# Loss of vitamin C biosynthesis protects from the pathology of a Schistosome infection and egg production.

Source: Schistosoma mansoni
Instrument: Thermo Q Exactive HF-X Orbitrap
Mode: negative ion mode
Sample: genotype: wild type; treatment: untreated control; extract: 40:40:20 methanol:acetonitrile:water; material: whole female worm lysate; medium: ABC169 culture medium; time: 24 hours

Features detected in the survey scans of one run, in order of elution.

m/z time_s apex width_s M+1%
121.033 148 1.3e5 11 -
149.908 148 1.3e5 19 -
117.929 149 1.8e5 45 -
738.508 151 1.7e5 20 -
243.197 151 1.6e5 16 -
326.315 151 1.5e5 11 -
722.513 152 3.8e5 7 -
459.327 152 2.0e5 26 -
791.563 152 1.7e5 14 -
316.254 152 1.5e5 15 -
158.082 152 1.1e5 7 -
820.598 152 1.1e5 16 -
253.145 153 2.4e6 23 17
209.155 153 2.3e6 17 17
83.050 153 1.6e6 31 -
293.176 153 7.1e5 41 -
85.004 153 4.6e5 44 -
227.093 153 1.5e5 7 -
338.240 153 1.5e5 13 -
312.299 153 1.4e5 14 -
105.019 153 1.2e5 15 -
400.343 153 1.2e5 8 -
372.197 153 1.1e5 8 -
271.105 153 1.1e5 12 -
175.948 154 2.4e6 27 -
130.931 154 2.1e6 33 -
309.171 154 1.0e6 27 24
818.592 154 8.0e5 58 -
79.957 154 6.4e5 5 -
116.958 154 5.0e5 19 -
241.145 154 4.7e5 16 -
398.200 154 3.6e5 11 -
236.105 154 3.3e5 31 -
372.167 154 3.1e5 11 -
160.911 154 2.4e5 23 -
865.580 154 2.0e5 5 -
262.882 154 2.0e5 24 -
229.181 154 1.9e5 7 -
793.558 154 1.8e5 11 -
845.611 154 1.8e5 15 -
307.065 154 1.7e5 11 -
252.074 154 1.7e5 20 -
191.108 154 1.6e5 23 -
227.023 154 1.6e5 9 -
847.627 154 1.5e5 15 -
870.618 154 1.3e5 10 -
154.063 154 1.2e5 9 -
299.149 154 1.2e5 17 -
298.943 155 3.0e6 6 -
106.981 155 1.2e6 7 -
116.936 155 4.3e5 9 -
182.905 155 2.3e5 42 -
244.965 155 2.3e5 26 -
272.120 155 1.9e5 12 -
381.241 155 1.3e5 16 -
264.881 156 1.7e5 26 -
105.955 159 6.3e5 15 -
344.166 159 2.9e5 11 -
238.877 159 2.8e5 12 -
207.963 159 2.0e5 31 -
411.323 159 2.0e5 8 -
88.933 159 1.9e5 14 -
171.103 160 3.2e6 5 -
203.869 160 2.8e6 11 -
205.867 160 2.6e6 11 -
125.899 160 2.4e6 35 -
149.945 160 2.0e6 37 -
188.986 160 1.7e6 10 -
103.957 160 1.3e6 32 -
236.879 160 4.4e5 7 -
207.865 160 4.3e5 12 -
255.241 160 2.9e5 6 -
211.915 160 2.1e5 10 -
358.296 160 1.6e5 9 -
208.958 161 1.4e6 33 -
112.985 161 1.3e6 40 -
259.109 161 9.8e5 18 23
116.911 161 6.6e5 10 -
249.981 161 6.1e5 26 -
277.123 161 5.9e5 9 -
115.933 161 5.8e5 31 -
193.051 161 5.4e5 11 -
217.014 161 4.7e5 12 -
759.566 161 4.1e5 6 -
179.989 161 3.9e5 26 -
121.033 161 1.3e5 7 -
282.208 162 1.5e6 7 -
213.964 162 1.4e6 9 -
273.127 162 1.4e6 17 33
221.082 162 1.1e6 6 -
370.169 162 7.7e5 23 -
177.092 162 7.2e5 5 -
215.165 162 7.2e5 8 -
179.071 162 6.3e5 9 -
278.115 162 5.6e5 8 -
117.019 162 5.5e5 72 -
296.100 162 5.3e5 8 -
79.957 162 5.1e5 7 -
308.187 162 5.0e5 5 -
766.540 162 4.8e5 30 -
